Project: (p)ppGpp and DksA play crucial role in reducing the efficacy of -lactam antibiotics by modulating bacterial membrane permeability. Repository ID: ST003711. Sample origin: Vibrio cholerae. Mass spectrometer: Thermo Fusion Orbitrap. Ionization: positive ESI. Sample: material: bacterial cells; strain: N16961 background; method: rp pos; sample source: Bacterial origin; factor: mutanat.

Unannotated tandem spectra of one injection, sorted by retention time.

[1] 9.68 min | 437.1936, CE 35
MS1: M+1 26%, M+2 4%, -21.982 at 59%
303.1216; 1
437.1953; 100

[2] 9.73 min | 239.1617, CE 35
77.0065; 4
81.0702; 5
83.1143; 4
91.9758; 4
93.0702; 9
95.0858; 4
105.0702; 4
109.0856; 4
119.0859; 6
133.1017; 4
179.0853; 4
193.1592; 6
239.1626; 100

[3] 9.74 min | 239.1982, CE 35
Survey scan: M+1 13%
52.0727; 5
57.0319; 5
57.9214; 5
67.0544; 7
81.0701; 11
93.0703; 13
105.0701; 6
119.0859; 9
135.1172; 8
137.0963; 9
142.0754; 5
168.1299; 5
184.9330; 6
193.1592; 15
224.9679; 6
239.1991; 100

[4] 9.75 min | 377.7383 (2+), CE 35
57.0701; 3
136.9316; 23
154.9425; 20
172.9523; 8
173.5365; 6
192.9583; 20
197.9848; 7
210.9686; 22
228.9788; 9
319.1965; 3
321.2110; 8
339.2204; 4
401.1779; 7
420.9530; 3
429.1729; 5
447.1848; 10
457.2043; 59
458.2081; 11
475.2151; 100
476.2180; 20
489.2302; 9
711.4266; 5

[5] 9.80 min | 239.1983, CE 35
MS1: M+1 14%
62.9528; 7
81.0703; 10
177.0916; 7
205.2347; 7
239.1990; 100

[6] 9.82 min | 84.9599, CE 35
64.2653; 90
64.9780; 100

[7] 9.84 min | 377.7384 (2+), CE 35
69.0701; 3
136.9317; 28
154.9421; 21
172.9525; 8
179.9739; 5
192.9579; 16
197.9845; 7
210.9684; 25
228.9789; 8
321.2109; 12
339.2210; 7
401.1785; 7
429.1727; 9
447.1821; 10
457.2042; 56
458.2076; 12
475.1762; 5
475.2151; 100
476.2179; 27
489.2306; 8
617.2218; 2
711.4284; 5

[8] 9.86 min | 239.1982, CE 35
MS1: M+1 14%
67.0981; 6
77.9748; 6
81.9237; 7
95.0858; 6
107.0857; 7
119.0858; 7
123.1176; 6
146.0470; 8
152.1764; 6
181.7931; 7
193.1593; 9
239.1990; 100

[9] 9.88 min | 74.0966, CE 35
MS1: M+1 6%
56.3300; 3
57.9820; 4
74.0969; 100

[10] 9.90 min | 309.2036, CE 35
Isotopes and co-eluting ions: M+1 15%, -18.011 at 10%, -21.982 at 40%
69.0701; 6
87.8629; 5
115.0397; 6
144.1752; 5
145.9428; 5
153.0312; 5
169.9932; 6
211.0539; 5
221.1183; 8
309.2046; 100

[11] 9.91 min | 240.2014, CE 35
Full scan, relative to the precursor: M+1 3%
57.0701; 100
58.0735; 83
84.8798; 62
93.8773; 63
95.0860; 78
96.0895; 65
110.1054; 74
113.8485; 65
133.8472; 57
137.0966; 97
149.9900; 84
155.8620; 69
168.0260; 67
202.0422; 74
227.0624; 67
229.0901; 72
240.2019; 95

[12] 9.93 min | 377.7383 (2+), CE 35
136.9316; 29
154.9422; 22
172.9529; 10
179.9739; 3
192.9580; 14
197.9846; 7
210.9684; 25
215.9947; 3
228.9790; 8
321.2107; 13
322.2150; 3
339.2216; 6
377.7415; 3
401.1774; 6
429.1731; 8
447.1847; 10
457.2042; 57
458.2082; 15
475.2151; 100
476.2186; 26
489.2315; 7
711.4230; 3

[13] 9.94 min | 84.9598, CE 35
52.2151; 100
53.5669; 98
57.1994; 94
61.6293; 80
64.0879; 97
69.1692; 93

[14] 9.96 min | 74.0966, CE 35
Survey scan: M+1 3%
54.5609; 4
58.0414; 5
74.0968; 100

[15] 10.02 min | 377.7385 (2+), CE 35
135.1171; 3
136.9316; 31
154.9422; 22
168.9574; 3
172.9529; 11
179.9733; 4
192.9580; 15
197.9840; 5
210.9686; 24
228.9792; 9
321.2114; 11
339.2218; 5
401.1765; 6
429.1719; 9
447.1830; 9
457.2041; 67
458.2076; 11
475.2150; 100
476.2186; 25
489.2312; 8
490.2349; 3
711.4308; 4

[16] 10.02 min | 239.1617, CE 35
67.0545; 16
81.0702; 16
95.0858; 18
107.0860; 16
111.1258; 13
137.0964; 14
215.1298; 12
239.1626; 100

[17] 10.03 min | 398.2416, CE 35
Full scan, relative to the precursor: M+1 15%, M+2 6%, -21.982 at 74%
149.9740; 3
150.0027; 3
257.2118; 8
356.9328; 3
398.2427; 100

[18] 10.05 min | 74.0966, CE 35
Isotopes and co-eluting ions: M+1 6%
56.9788; 4
57.7241; 4
61.9893; 5
74.0968; 100

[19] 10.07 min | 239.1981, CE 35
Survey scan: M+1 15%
57.0701; 7
62.0351; 6
81.0701; 10
137.0968; 9
143.9961; 7
167.0174; 7
174.1640; 7
207.1653; 8
211.1609; 6
224.8838; 6
239.1990; 100

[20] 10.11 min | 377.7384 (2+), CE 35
136.9316; 22
154.9422; 20
172.9526; 10
179.9737; 3
192.9579; 15
197.9843; 5
210.9685; 20
215.9950; 2
228.9790; 7
321.2110; 14
339.2219; 7
401.1794; 8
419.1908; 2
429.1730; 7
447.1852; 8
448.1861; 3
457.2042; 57
458.2073; 11
475.2151; 100
476.2182; 23
489.2307; 8
711.4323; 3

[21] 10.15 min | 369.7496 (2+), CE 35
57.0701; 40
58.8984; 21
67.0546; 26
69.0702; 24
71.0858; 29
81.0702; 26
95.0861; 26
156.9752; 35
173.5342; 79
182.0068; 55
238.0333; 52
306.2802; 100
307.1442; 21
307.2835; 31
323.3074; 28
356.7720; 21
378.2152; 21
431.2065; 39
459.2378; 42
662.3719; 21
695.4512; 38
696.4577; 45

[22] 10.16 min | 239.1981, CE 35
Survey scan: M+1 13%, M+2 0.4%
91.0549; 8
93.0705; 9
95.0862; 8
109.1016; 7
119.0861; 16
150.8144; 6
239.1991; 100

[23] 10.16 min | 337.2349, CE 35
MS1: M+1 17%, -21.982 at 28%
63.9837; 4
204.8913; 4
337.2359; 100

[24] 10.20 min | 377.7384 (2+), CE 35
99.0919; 7
100.1125; 4
136.9316; 24
154.9424; 19
172.9530; 9
173.5352; 8
179.9740; 4
192.9580; 14
197.9842; 7
210.9687; 22
228.9788; 6
321.2115; 11
339.2218; 7
377.7386; 3
401.1774; 7
429.1734; 8
447.1831; 13
457.2044; 60
458.2080; 16
475.2151; 100
476.2182; 24
489.2292; 6

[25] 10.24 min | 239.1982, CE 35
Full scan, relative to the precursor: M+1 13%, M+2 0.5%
81.0702; 9
161.9668; 8
172.8264; 10
239.1991; 100

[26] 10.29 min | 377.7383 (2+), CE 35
99.0919; 3
136.9316; 31
154.9422; 21
172.9530; 10
179.9739; 3
185.0814; 3
192.9579; 14
197.9843; 8
210.9687; 25
228.9788; 8
321.2113; 15
339.2234; 4
373.1461; 3
401.1786; 6
429.1711; 5
447.1831; 8
457.2044; 51
458.2089; 11
475.2150; 100
476.2185; 24
489.2303; 9
711.4302; 4

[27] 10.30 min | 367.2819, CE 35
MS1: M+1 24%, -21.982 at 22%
74.0610; 2
81.0701; 2
95.0856; 3
121.0574; 2
124.8697; 2
149.9938; 2
242.7913; 2
254.2873; 2
260.7698; 2
367.2832; 100

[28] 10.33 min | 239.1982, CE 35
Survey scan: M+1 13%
90.0365; 8
134.0069; 8
147.1171; 9
239.1991; 100

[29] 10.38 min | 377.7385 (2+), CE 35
69.6449; 3
136.9317; 25
154.9423; 17
172.9526; 11
179.9741; 3
192.9578; 16
197.9846; 6
210.9686; 23
228.9791; 8
319.1963; 3
321.2109; 12
339.2219; 5
401.1785; 10
429.1729; 7
447.1828; 11
457.2043; 61
458.2075; 12
475.1761; 5
475.2148; 100
476.2187; 24
489.2311; 10
744.1722; 3

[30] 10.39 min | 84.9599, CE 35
50.8302; 82
60.6367; 95
67.6318; 90
72.7991; 100

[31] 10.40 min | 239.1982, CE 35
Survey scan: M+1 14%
57.0701; 10
69.0702; 9
95.0860; 10
141.9318; 8
144.9382; 8
189.1822; 10
224.1447; 9
239.1992; 100

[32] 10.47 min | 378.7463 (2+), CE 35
133.0860; 8
136.9317; 71
154.9423; 58
172.9528; 30
192.9578; 35
197.9844; 14
210.9685; 63
228.9794; 14
321.2115; 25
339.2221; 10
375.1617; 8
401.1782; 8
431.1872; 28
449.1997; 73
450.2030; 12
457.2040; 64
458.2078; 28
475.2152; 100
476.2189; 41
477.2317; 16
713.4455; 33
714.4496; 10

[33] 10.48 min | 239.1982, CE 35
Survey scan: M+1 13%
53.9584; 8
57.0701; 9
81.0701; 10
84.9809; 8
89.1154; 7
95.0857; 8
153.1614; 7
228.0202; 8
239.1989; 100

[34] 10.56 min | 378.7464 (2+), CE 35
136.9317; 75
154.9422; 66
172.9527; 23
192.9578; 36
197.9847; 8
210.9684; 60
228.9790; 16
321.2112; 24
339.2229; 13
375.1628; 8
431.1893; 26
432.1913; 8
449.1994; 98
450.2014; 17
457.2043; 63
458.2057; 25
475.2150; 100
476.2188; 37
477.2295; 10
489.2320; 9
713.4451; 40
714.4489; 21

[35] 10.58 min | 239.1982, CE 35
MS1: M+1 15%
52.0434; 7
86.0242; 6
89.0599; 8
95.0858; 7
109.1019; 7
119.0859; 6
141.0159; 5
190.8743; 7
227.9868; 6
239.1990; 100

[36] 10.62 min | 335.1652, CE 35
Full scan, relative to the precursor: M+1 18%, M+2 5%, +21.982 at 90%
75.9571; 38
81.0705; 43
105.9116; 36
142.1234; 32
149.9789; 46
209.8613; 32
260.7238; 42
273.7120; 35
275.1181; 32
335.1642; 100

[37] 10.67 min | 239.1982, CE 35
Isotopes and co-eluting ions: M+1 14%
53.9224; 7
57.0701; 9
59.0049; 8
97.0218; 9
105.0705; 8
113.0598; 11
171.9156; 9
235.7872; 9
239.1988; 100

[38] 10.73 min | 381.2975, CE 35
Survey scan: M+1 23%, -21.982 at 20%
136.9317; 1
381.2989; 100

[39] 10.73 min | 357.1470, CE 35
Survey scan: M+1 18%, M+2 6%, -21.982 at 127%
57.0700; 3
72.0830; 3
95.0859; 3
124.1119; 3
136.1477; 3
357.1482; 100

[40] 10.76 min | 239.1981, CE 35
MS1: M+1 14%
81.0703; 8
113.0600; 8
115.0051; 9
199.0489; 8
214.1775; 8
239.1988; 100

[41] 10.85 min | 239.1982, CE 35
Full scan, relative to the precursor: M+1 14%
84.0213; 9
91.0016; 12
95.9652; 9
106.9522; 11
239.1989; 100

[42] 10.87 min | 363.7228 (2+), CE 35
136.9316; 20
154.9422; 19
172.9529; 7
179.9736; 5
192.9578; 14
197.9844; 6
210.9685; 19
228.9794; 5
251.0474; 3
291.1643; 2
293.1794; 7
311.1902; 7
373.1457; 3
429.1729; 43
430.1766; 9
447.1834; 100
448.1873; 18
461.1987; 8
683.3969; 4

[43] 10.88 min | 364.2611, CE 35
55.0545; 7
57.0701; 4
69.0925; 4
79.0931; 4
81.0701; 4
118.9207; 8
127.1719; 3
136.9316; 100
154.9421; 80
161.9635; 6
172.9527; 36
174.9471; 6
179.9738; 12
190.9632; 3
192.9579; 21
194.9739; 6
197.9847; 18
210.9685; 53
228.9792; 21
293.1794; 13
311.1905; 16
355.1361; 4

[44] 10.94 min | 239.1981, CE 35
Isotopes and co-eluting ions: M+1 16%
68.0511; 12
70.0558; 10
104.0180; 11
214.8602; 12
239.1992; 100

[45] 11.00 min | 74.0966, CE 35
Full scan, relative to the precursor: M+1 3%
54.4882; 4
55.0545; 5
74.0968; 100

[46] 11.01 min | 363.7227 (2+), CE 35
50.7179; 5
89.0601; 31
133.0864; 11
136.9317; 21
143.0162; 5
149.9744; 6
149.9929; 5
150.0015; 5
154.9422; 19
172.9523; 10
192.9579; 14
195.1232; 27
197.9848; 6
210.9686; 21
233.0797; 4
293.1795; 11
311.1902; 6
429.1733; 46
430.1755; 10
447.1833; 100
448.1873; 22
461.1986; 5

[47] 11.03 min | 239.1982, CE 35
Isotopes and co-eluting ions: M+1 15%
57.0701; 21
60.0623; 17
89.0601; 15
97.9494; 16
239.1990; 100

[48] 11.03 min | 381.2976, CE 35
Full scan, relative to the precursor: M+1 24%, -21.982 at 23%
381.2990; 100

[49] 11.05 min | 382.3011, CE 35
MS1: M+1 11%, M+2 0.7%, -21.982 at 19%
381.2989; 17
382.3024; 100
382.4417; 1

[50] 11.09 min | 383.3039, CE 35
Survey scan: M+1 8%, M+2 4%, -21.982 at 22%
57.0701; 1
67.0545; 1
71.0859; 1
72.0368; 1
86.9307; 1
145.1101; 1
156.1448; 1
236.1771; 1
307.2453; 1
383.3052; 100

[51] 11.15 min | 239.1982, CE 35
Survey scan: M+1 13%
50.2241; 13
50.7402; 15
67.0547; 16
72.8153; 14
76.2722; 14
80.6600; 15
83.2577; 13
92.7915; 14
96.3706; 13
118.2698; 15
175.3672; 14
180.4269; 13
199.3237; 12
239.1993; 100

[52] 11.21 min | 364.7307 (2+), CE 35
136.9317; 56
154.9423; 46
172.9529; 22
192.9579; 22
197.9844; 5
210.9686; 41
228.9794; 15
293.1795; 9
311.1898; 11
313.2061; 5
375.1626; 8
393.1732; 7
429.1716; 11
431.1891; 30
432.1912; 7
447.1829; 22
448.1865; 11
449.1993; 100
450.2027; 22
463.2147; 9
685.4141; 39
686.4194; 15

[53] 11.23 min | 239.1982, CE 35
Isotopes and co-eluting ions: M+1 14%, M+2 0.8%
50.1077; 13
50.4478; 12
51.7717; 13
52.6309; 14
53.8870; 13
56.5098; 14
72.8757; 14
74.2893; 12
76.7602; 15
78.4985; 12
82.5640; 12
92.4341; 15
147.5714; 12
221.5283; 15
239.1990; 100

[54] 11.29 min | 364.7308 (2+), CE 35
136.9316; 54
154.9422; 41
168.9580; 4
172.9529; 21
192.9579; 22
210.9685; 43
228.9793; 12
293.1798; 9
311.1908; 6
375.1618; 6
393.1728; 5
429.1730; 9
430.1770; 4
431.1888; 27
432.1922; 6
447.1834; 20
448.1872; 6
449.1992; 100
450.2023; 22
463.2149; 9
685.4145; 38
686.4175; 17

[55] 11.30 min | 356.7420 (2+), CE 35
57.0701; 85
62.3535; 41
69.0703; 50
71.0858; 59
83.0859; 47
84.0161; 44
95.0859; 54
101.0601; 48
108.4148; 41
138.0372; 38
156.9751; 69
168.5905; 41
182.0069; 83
194.9908; 60
222.0914; 46
263.0794; 48
431.2069; 65
458.0670; 44
582.8886; 45
631.8840; 49
669.4340; 100
670.4418; 68

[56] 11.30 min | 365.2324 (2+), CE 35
136.9316; 60
154.9422; 47
172.9528; 20
192.9580; 25
197.9845; 4
210.9685; 39
228.9792; 13
293.1799; 9
311.1904; 7
313.2059; 5
375.1616; 8
393.1732; 6
429.1725; 8
431.1887; 31
432.1918; 7
447.1835; 17
448.1865; 5
449.1990; 100
450.2025; 23
463.2152; 8
685.4141; 41
686.4176; 14

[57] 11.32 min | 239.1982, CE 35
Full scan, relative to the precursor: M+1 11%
55.0540; 16
81.0700; 16
88.9739; 17
89.0600; 31
103.8823; 20
146.9403; 16
172.9927; 16
173.8643; 17
239.1991; 100

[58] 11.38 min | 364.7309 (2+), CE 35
73.0288; 6
136.9316; 57
154.9422; 47
172.9528; 20
192.9579; 23
197.9844; 4
210.9686; 41
228.9792; 14
293.1797; 9
311.1903; 7
375.1619; 9
393.1727; 8
429.1725; 10
431.1886; 32
432.1923; 5
447.1832; 18
448.1867; 5
449.1991; 100
450.2026; 20
463.2149; 8
685.4141; 38
686.4178; 18

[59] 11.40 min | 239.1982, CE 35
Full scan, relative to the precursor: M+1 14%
72.1457; 16
72.8321; 16
78.1640; 15
112.7669; 14
113.6072; 16
129.6430; 14
173.5364; 32
239.1989; 100

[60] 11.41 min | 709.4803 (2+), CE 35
67.0546; 8
69.0703; 6
71.0859; 6
81.0703; 10
83.0860; 7
95.0860; 12
290.9351; 16
308.9459; 6
429.1723; 7
431.1894; 7
447.1837; 10
449.1988; 17
527.1495; 10
529.1651; 15
549.4896; 100
550.4932; 24
554.1974; 6
570.1918; 12
572.2083; 23
685.4151; 7
709.4836; 14
869.4747; 12

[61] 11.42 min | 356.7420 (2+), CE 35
55.0544; 11
57.0702; 20
67.0544; 9
69.0703; 25
71.0857; 11
81.0704; 17
83.0859; 31
95.0859; 16
97.1017; 22
100.0760; 12
109.1017; 15
111.1170; 9
121.1014; 9
135.1171; 11
303.3051; 17
310.3117; 16
311.3154; 8
321.3162; 23
322.3195; 9
338.3429; 100
339.3464; 31
669.4371; 11

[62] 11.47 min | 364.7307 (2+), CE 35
136.9316; 51
154.9422; 45
172.9528; 21
192.9579; 21
197.9841; 4
210.9685; 37
228.9792; 13
293.1798; 9
311.1905; 7
313.2055; 4
375.1622; 10
393.1724; 7
429.1727; 9
431.1884; 27
432.1919; 6
447.1835; 18
448.1873; 4
449.1991; 100
450.2025; 20
463.2148; 8
685.4141; 35
686.4177; 16

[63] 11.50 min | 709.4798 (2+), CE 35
67.0546; 7
69.0703; 7
71.0859; 6
81.0703; 13
83.0860; 8
95.0860; 15
109.1017; 6
290.9351; 17
308.9459; 8
429.1729; 6
431.1882; 7
447.1831; 11
449.1992; 21
527.1510; 10
529.1657; 13
549.4898; 100
550.4937; 24
554.1977; 8
570.1931; 13
572.2081; 20
709.4829; 18
869.4758; 11
